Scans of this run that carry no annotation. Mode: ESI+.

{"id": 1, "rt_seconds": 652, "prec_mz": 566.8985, "peak_list": [[90.975,31],[123.040,18],[137.056,7],[158.963,45],[162.998,6],[181.083,9],[223.088,5],[226.951,100],[235.132,10],[237.109,10],[251.124,6],[271.116,7],[277.132,5],[293.135,9],[295.143,9],[317.188,6],[393.221,6],[565.393,6]]}

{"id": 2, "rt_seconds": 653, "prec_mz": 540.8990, "peak_list": [[123.039,13],[137.055,8],[181.083,8],[197.080,8],[200.953,100],[251.126,7],[265.104,9],[267.121,7],[281.295,11],[282.280,17],[295.152,11],[299.304,26],[311.145,8],[336.926,43],[351.178,16],[404.919,8],[538.255,12],[539.291,28]]}

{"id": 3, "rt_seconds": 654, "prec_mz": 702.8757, "peak_list": [[123.041,13],[158.964,20],[162.994,8],[181.084,6],[195.096,11],[197.079,5],[200.950,10],[216.926,8],[223.092,6],[226.951,100],[253.106,7],[253.139,6],[267.119,5],[295.156,6],[307.167,8],[362.921,21],[471.264,7],[699.630,6]]}

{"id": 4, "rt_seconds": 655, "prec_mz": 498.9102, "peak_list": [[90.976,33],[123.041,14],[137.057,8],[158.964,55],[179.069,8],[181.084,11],[195.101,5],[221.114,6],[226.951,100],[237.106,10],[251.163,6],[267.123,6],[294.933,6],[295.157,7],[309.165,8],[351.175,5],[369.188,7],[497.233,16]]}

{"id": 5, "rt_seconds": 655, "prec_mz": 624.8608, "peak_list": [[226.951,9],[540.005,17],[622.029,100],[623.034,15]]}

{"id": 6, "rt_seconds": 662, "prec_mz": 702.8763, "peak_list": [[123.041,9],[137.058,8],[158.966,12],[179.065,11],[193.083,4],[200.951,9],[216.922,4],[226.951,100],[227.953,7],[336.921,4],[337.124,5],[347.151,4],[362.925,16],[381.189,7],[430.923,5],[699.621,4],[700.596,6]]}

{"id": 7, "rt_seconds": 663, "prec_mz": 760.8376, "peak_list": [[123.043,9],[137.058,8],[159.042,9],[200.951,21],[216.924,29],[218.921,11],[226.953,100],[277.142,8],[298.973,8],[325.165,9],[352.895,31],[354.905,9],[362.926,14],[420.884,15],[488.873,13],[757.386,14],[757.653,9],[758.676,9]]}

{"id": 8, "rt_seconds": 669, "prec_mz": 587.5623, "peak_list": [[80.946,35],[90.978,100],[123.041,43],[124.048,52],[147.002,49],[165.052,46],[181.084,43],[193.082,35],[197.079,31],[200.954,75],[211.090,30],[216.925,81],[226.950,86],[281.137,28],[307.143,36],[317.063,33],[338.045,29],[585.483,30]]}

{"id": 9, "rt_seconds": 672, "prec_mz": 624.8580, "peak_list": [[123.041,4],[158.962,5],[200.952,5],[226.951,10],[475.996,4],[477.993,6],[540.005,10],[558.022,5],[622.029,100],[623.030,17]]}

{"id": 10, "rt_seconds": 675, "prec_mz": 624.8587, "peak_list": [[216.922,8],[226.951,11],[415.977,4],[477.990,4],[540.004,11],[622.029,100],[623.031,18]]}

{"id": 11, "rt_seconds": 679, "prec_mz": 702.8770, "peak_list": [[90.976,6],[123.041,12],[158.964,7],[179.067,11],[181.083,9],[195.096,8],[200.951,10],[216.924,13],[226.950,100],[227.950,6],[294.934,9],[362.926,20],[430.912,19],[483.227,6],[645.373,8],[671.383,31],[672.385,12],[699.523,7]]}

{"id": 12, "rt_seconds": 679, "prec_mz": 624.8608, "peak_list": [[90.977,8],[158.963,5],[200.950,6],[216.924,5],[226.950,15],[540.003,8],[558.019,5],[622.029,100],[623.036,23]]}

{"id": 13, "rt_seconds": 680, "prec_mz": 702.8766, "peak_list": [[90.975,5],[123.042,7],[132.984,4],[158.963,15],[175.032,6],[181.085,5],[200.950,7],[216.924,4],[226.951,100],[362.924,19],[399.198,4],[430.913,5],[645.372,7],[671.388,14],[672.387,10]]}

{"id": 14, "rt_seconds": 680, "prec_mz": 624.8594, "peak_list": [[216.924,8],[226.951,11],[540.008,6],[622.028,100],[623.034,13]]}

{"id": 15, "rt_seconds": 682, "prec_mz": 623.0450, "peak_list": [[80.945,12],[123.040,21],[158.961,43],[193.082,12],[200.952,12],[216.924,55],[218.912,12],[226.951,78],[251.117,13],[293.136,13],[393.972,13],[421.221,14],[455.989,17],[475.992,29],[477.987,36],[540.005,100],[620.454,19],[623.037,90]]}

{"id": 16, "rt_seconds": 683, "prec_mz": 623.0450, "peak_list": [[123.041,23],[158.963,13],[200.952,21],[216.924,43],[226.950,59],[249.109,10],[251.088,10],[279.117,10],[293.132,9],[393.981,13],[415.973,18],[455.988,16],[477.987,32],[540.008,100],[541.009,10],[558.018,21],[621.319,9],[621.419,11]]}

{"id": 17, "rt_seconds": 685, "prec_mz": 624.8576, "peak_list": [[216.921,5],[226.950,12],[540.005,11],[622.029,100],[623.036,21]]}

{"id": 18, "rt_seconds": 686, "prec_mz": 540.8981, "peak_list": [[64.978,8],[90.976,6],[123.042,6],[139.036,6],[153.051,7],[158.963,13],[181.084,17],[193.081,7],[200.952,100],[216.918,7],[223.091,7],[239.129,7],[249.112,11],[251.124,10],[256.266,17],[279.155,6],[308.159,8],[539.288,13]]}

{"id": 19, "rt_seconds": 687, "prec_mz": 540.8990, "peak_list": [[64.977,18],[121.062,9],[123.040,18],[158.963,15],[177.087,10],[179.066,21],[179.106,9],[181.082,8],[195.097,15],[200.950,100],[207.102,9],[209.079,13],[223.100,8],[226.949,17],[237.107,13],[256.267,13],[351.181,7],[539.305,7]]}

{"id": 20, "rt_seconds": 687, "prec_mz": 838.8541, "peak_list": [[90.976,7],[132.984,10],[158.963,7],[200.950,16],[216.923,11],[226.951,100],[237.104,7],[238.991,7],[251.125,7],[294.939,16],[336.926,11],[352.895,8],[362.926,59],[430.913,61],[498.907,17],[566.877,6],[624.852,6],[835.673,7]]}

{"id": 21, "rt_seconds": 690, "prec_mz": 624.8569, "peak_list": [[158.965,6],[216.922,12],[226.951,14],[477.993,4],[540.006,11],[541.019,4],[558.026,5],[622.028,100],[623.034,21]]}

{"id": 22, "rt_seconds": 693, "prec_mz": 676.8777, "peak_list": [[99.119,5],[153.050,7],[175.030,6],[181.083,5],[191.067,5],[197.075,6],[200.952,100],[216.922,7],[223.100,6],[226.955,28],[253.104,8],[255.119,6],[333.199,6],[336.924,15],[357.160,6],[369.189,6],[391.175,6],[395.175,6]]}

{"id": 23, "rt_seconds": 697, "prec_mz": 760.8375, "peak_list": [[90.975,17],[123.041,10],[158.963,22],[200.950,11],[216.921,27],[218.920,10],[226.951,100],[294.942,9],[298.971,6],[336.929,8],[352.895,33],[355.171,6],[362.926,17],[363.145,8],[420.892,12],[422.883,10],[488.893,9],[757.614,6]]}

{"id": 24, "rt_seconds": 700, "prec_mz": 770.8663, "peak_list": [[123.041,9],[132.986,5],[137.059,6],[158.963,14],[181.081,7],[195.097,7],[216.925,10],[218.920,6],[226.950,100],[235.132,6],[277.100,5],[294.938,13],[336.930,7],[351.173,10],[362.923,23],[381.196,5],[430.911,13],[481.244,5]]}

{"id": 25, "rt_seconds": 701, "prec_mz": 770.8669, "peak_list": [[123.040,15],[137.059,7],[158.962,11],[181.082,7],[197.075,8],[200.951,7],[216.920,8],[218.922,8],[226.950,100],[227.950,10],[237.117,7],[294.935,12],[295.157,11],[351.179,6],[362.925,31],[409.185,6],[430.912,20],[465.248,6]]}

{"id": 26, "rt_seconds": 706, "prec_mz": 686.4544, "peak_list": [[90.977,27],[123.040,55],[137.054,34],[140.070,27],[158.962,26],[193.050,24],[193.082,29],[209.079,30],[216.919,59],[218.919,29],[226.951,100],[253.108,45],[265.108,24],[279.124,29],[311.143,24],[352.916,25],[684.590,33],[684.637,34]]}

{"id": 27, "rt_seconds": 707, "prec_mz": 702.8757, "peak_list": [[90.975,17],[123.041,10],[137.057,8],[158.963,20],[178.093,4],[200.949,7],[216.922,8],[218.919,4],[226.951,100],[227.953,6],[261.143,4],[294.937,8],[362.925,13],[430.908,7],[699.609,5]]}

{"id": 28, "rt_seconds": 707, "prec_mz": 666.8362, "peak_list": [[123.039,9],[181.082,13],[200.954,5],[226.952,100],[294.937,7],[295.153,6],[309.131,13],[324.992,5],[336.932,6],[347.185,7],[362.925,24],[393.184,7],[394.889,6],[395.187,6],[425.214,8],[462.866,8],[663.310,7],[665.300,10]]}

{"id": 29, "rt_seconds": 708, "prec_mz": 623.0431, "peak_list": [[123.041,9],[158.962,15],[181.081,8],[193.046,8],[193.084,8],[197.080,10],[216.920,36],[226.951,100],[251.120,9],[281.140,10],[336.924,14],[352.900,21],[362.930,10],[367.184,8],[421.906,14],[620.342,10],[621.316,11],[621.378,10]]}

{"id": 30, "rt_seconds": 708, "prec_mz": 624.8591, "peak_list": [[158.964,4],[200.950,6],[216.923,7],[226.949,19],[477.987,7],[540.007,11],[558.016,6],[622.028,100],[623.032,21]]}

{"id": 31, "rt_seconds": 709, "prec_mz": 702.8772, "peak_list": [[123.042,6],[137.058,4],[158.964,19],[200.954,8],[216.923,6],[226.951,100],[227.955,5],[307.153,7],[362.930,17],[430.910,7],[699.589,5]]}

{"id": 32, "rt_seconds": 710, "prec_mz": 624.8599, "peak_list": [[158.963,6],[200.952,7],[216.924,7],[226.951,14],[540.009,7],[558.021,5],[622.030,100],[623.034,21]]}

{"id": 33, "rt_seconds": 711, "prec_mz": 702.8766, "peak_list": [[90.979,5],[123.042,4],[158.963,12],[200.952,11],[226.950,100],[227.952,5],[294.937,13],[295.149,5],[362.926,9],[430.916,6],[699.620,6]]}

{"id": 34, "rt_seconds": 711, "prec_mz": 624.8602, "peak_list": [[158.964,6],[216.920,10],[226.950,14],[477.989,6],[540.000,8],[558.012,5],[622.028,100],[623.030,12]]}

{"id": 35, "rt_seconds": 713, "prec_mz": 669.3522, "peak_list": [[90.975,8],[121.061,6],[123.042,10],[135.042,6],[158.962,30],[165.087,8],[180.070,6],[197.083,7],[200.953,36],[209.077,7],[226.950,100],[237.110,12],[251.124,8],[295.151,9],[323.152,9],[329.179,6],[336.927,14],[349.157,9]]}

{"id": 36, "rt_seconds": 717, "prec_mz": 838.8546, "peak_list": [[90.976,8],[103.011,5],[158.961,8],[181.086,6],[195.097,9],[200.952,9],[209.073,5],[226.951,100],[237.110,9],[271.049,6],[294.942,22],[298.977,7],[336.931,7],[362.925,64],[363.931,16],[430.911,70],[498.897,14],[566.886,15]]}

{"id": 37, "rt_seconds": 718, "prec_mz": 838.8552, "peak_list": [[90.976,17],[103.014,11],[158.963,7],[200.947,9],[216.920,7],[226.951,100],[253.099,7],[267.122,13],[294.937,13],[295.147,9],[336.928,13],[352.893,9],[362.925,72],[363.923,11],[430.917,62],[498.901,17],[499.903,7],[566.889,23]]}

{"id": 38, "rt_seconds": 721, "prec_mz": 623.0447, "peak_list": [[83.060,11],[90.975,34],[123.042,22],[158.962,17],[200.950,41],[209.079,15],[216.922,53],[218.918,20],[226.952,63],[237.104,14],[393.974,17],[415.975,19],[455.993,11],[477.989,24],[540.008,100],[558.018,40],[619.409,11],[621.425,17]]}

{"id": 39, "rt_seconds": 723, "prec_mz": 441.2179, "peak_list": [[83.060,52],[90.976,15],[121.062,27],[123.041,100],[137.056,41],[179.068,30],[181.083,27],[193.083,25],[195.098,22],[197.081,32],[209.080,21],[221.115,14],[237.110,42],[251.128,18],[267.119,16],[295.152,16],[311.147,25],[439.232,31]]}

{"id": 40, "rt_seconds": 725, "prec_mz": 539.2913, "peak_list": [[64.978,12],[123.040,23],[139.036,9],[158.964,21],[179.065,8],[195.094,12],[200.951,100],[209.080,8],[216.920,11],[221.114,12],[237.109,15],[251.124,8],[256.263,8],[267.119,8],[311.292,8],[351.177,8],[537.266,7],[539.288,13]]}

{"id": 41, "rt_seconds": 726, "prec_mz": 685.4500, "peak_list": [[123.038,21],[137.056,23],[151.073,20],[158.964,43],[197.082,17],[200.951,21],[216.922,57],[218.924,20],[226.950,100],[237.106,21],[251.131,16],[274.883,15],[275.159,15],[281.143,15],[295.153,16],[351.176,16],[354.887,20],[683.624,24]]}

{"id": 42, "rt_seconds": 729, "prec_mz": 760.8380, "peak_list": [[132.984,7],[153.051,7],[158.964,19],[200.951,11],[216.923,35],[218.920,11],[226.950,100],[227.957,6],[237.113,8],[294.937,9],[333.217,7],[336.934,13],[352.895,20],[354.896,8],[362.924,19],[420.886,20],[422.887,7],[757.681,9]]}

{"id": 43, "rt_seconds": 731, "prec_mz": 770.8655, "peak_list": [[137.055,5],[158.962,17],[159.037,5],[200.950,11],[216.919,7],[226.951,100],[237.107,12],[253.103,5],[267.118,5],[271.116,5],[294.939,9],[295.151,7],[351.182,7],[353.162,5],[362.927,36],[404.914,5],[430.916,18],[768.714,5]]}

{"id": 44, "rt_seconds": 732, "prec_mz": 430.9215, "peak_list": [[90.976,100],[123.039,6],[158.964,46],[161.018,4],[162.998,7],[209.082,5],[226.951,19],[295.118,5]]}

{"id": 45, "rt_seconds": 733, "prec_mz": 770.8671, "peak_list": [[121.062,6],[158.962,17],[216.926,5],[223.095,7],[226.952,100],[227.951,7],[253.143,5],[294.940,11],[295.151,6],[298.968,5],[339.143,5],[352.899,6],[362.923,43],[404.911,6],[425.221,7],[430.916,24],[566.897,9],[767.721,5]]}

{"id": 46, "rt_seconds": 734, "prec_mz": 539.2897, "peak_list": [[123.042,11],[158.964,11],[165.051,6],[177.088,13],[179.066,10],[193.082,11],[200.952,100],[223.092,7],[237.113,8],[283.118,6],[295.153,7],[311.145,7],[311.290,10],[336.929,8],[351.182,7],[353.150,9],[537.249,11],[539.286,7]]}

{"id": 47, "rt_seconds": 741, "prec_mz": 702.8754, "peak_list": [[90.978,6],[123.042,5],[158.964,21],[200.951,6],[226.951,100],[294.944,5],[362.926,19],[430.910,5],[699.620,6]]}

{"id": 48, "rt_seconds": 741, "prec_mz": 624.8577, "peak_list": [[90.977,4],[123.042,4],[200.952,6],[216.923,6],[226.952,11],[540.004,13],[558.022,6],[622.028,100],[623.033,12]]}

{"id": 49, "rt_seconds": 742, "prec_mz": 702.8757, "peak_list": [[90.975,14],[123.043,4],[158.963,21],[200.950,8],[226.951,100],[362.926,17],[430.913,5],[699.633,6]]}

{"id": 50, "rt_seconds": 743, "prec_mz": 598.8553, "peak_list": [[90.976,8],[123.042,11],[137.057,10],[158.962,16],[193.124,9],[197.079,8],[200.953,72],[211.090,9],[226.951,100],[237.113,11],[251.122,13],[295.151,9],[326.899,11],[336.926,23],[394.887,14],[596.585,9],[597.261,10],[597.313,20]]}

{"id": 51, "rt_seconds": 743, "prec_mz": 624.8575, "peak_list": [[90.975,4],[123.042,5],[158.962,6],[200.952,7],[216.923,11],[226.952,14],[475.996,5],[477.990,7],[540.007,14],[622.029,100],[623.035,21]]}

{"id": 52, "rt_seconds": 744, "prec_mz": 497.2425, "peak_list": [[90.976,100],[122.065,4],[123.041,14],[158.963,82],[179.103,6],[193.083,9],[226.950,63],[237.107,6],[238.110,4],[251.122,6],[253.142,6],[309.171,5],[337.121,4]]}

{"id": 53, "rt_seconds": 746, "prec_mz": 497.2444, "peak_list": [[90.976,57],[121.063,5],[123.041,8],[158.963,100],[161.019,5],[179.073,6],[181.081,6],[191.069,6],[193.083,7],[226.951,83],[237.106,10],[249.108,7],[267.128,5],[295.151,6],[318.792,6],[367.173,7],[495.233,8],[495.291,5]]}

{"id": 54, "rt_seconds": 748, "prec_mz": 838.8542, "peak_list": [[90.975,11],[123.043,12],[158.966,9],[226.951,100],[243.934,7],[294.939,13],[342.870,7],[352.905,9],[362.926,85],[404.919,11],[425.207,7],[430.913,90],[431.915,10],[498.901,25],[502.932,6],[566.880,22],[567.886,7],[634.886,6]]}

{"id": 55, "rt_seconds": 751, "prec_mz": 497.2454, "peak_list": [[90.976,100],[123.041,18],[158.963,76],[159.965,6],[181.086,14],[193.080,7],[195.097,9],[197.078,7],[205.085,11],[209.078,14],[226.950,82],[227.959,6],[237.109,9],[251.128,7],[253.101,7],[254.105,6],[309.161,6],[495.246,8]]}

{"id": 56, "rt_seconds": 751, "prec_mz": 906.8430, "peak_list": [[158.964,13],[193.086,10],[200.948,9],[226.951,100],[279.054,7],[294.939,11],[298.972,7],[335.184,9],[336.928,8],[341.154,9],[352.898,7],[362.925,41],[420.875,6],[430.916,70],[431.908,7],[498.900,27],[566.892,8],[634.880,15]]}

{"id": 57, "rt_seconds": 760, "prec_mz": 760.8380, "peak_list": [[90.973,7],[123.040,8],[158.964,8],[200.953,11],[216.924,35],[218.918,12],[226.952,100],[251.126,7],[284.992,6],[294.937,8],[311.147,6],[336.930,10],[352.898,32],[362.927,11],[420.885,18],[430.908,8],[441.187,6],[757.424,7]]}

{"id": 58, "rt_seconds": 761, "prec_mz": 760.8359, "peak_list": [[90.977,12],[123.041,19],[132.986,9],[181.081,14],[200.951,21],[216.922,39],[218.925,8],[226.951,100],[237.114,8],[294.941,9],[313.169,8],[336.927,9],[352.898,25],[362.925,23],[420.886,27],[422.886,9],[430.914,19],[571.507,7]]}

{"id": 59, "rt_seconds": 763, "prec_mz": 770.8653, "peak_list": [[90.975,10],[123.041,16],[137.055,5],[158.962,14],[195.093,6],[197.080,5],[200.950,6],[212.926,5],[226.951,100],[227.950,7],[237.112,5],[294.935,14],[339.140,5],[362.923,57],[363.928,6],[368.893,10],[430.914,38],[767.663,6]]}

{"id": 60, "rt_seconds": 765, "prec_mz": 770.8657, "peak_list": [[90.977,6],[158.963,14],[197.079,4],[200.952,11],[201.047,6],[216.925,6],[226.951,100],[227.962,5],[294.939,6],[295.148,5],[298.971,5],[362.926,33],[404.926,4],[430.914,23]]}

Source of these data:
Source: Homo sapiens
Instrument: maXis
Study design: Stool and serum metabolomes of patients with inflammatory bowel disease (Crohn's disease, ulcerative colitis) and healthy controls were profiled by untargeted LC-MS/MS. The design compares disease groups and sample types to find molecular signatures of Crohn's disease location and severity.
Run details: clinical group: Crohn's disease; material: feces
Dataset: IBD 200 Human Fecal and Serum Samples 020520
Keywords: human, fecal, IBD
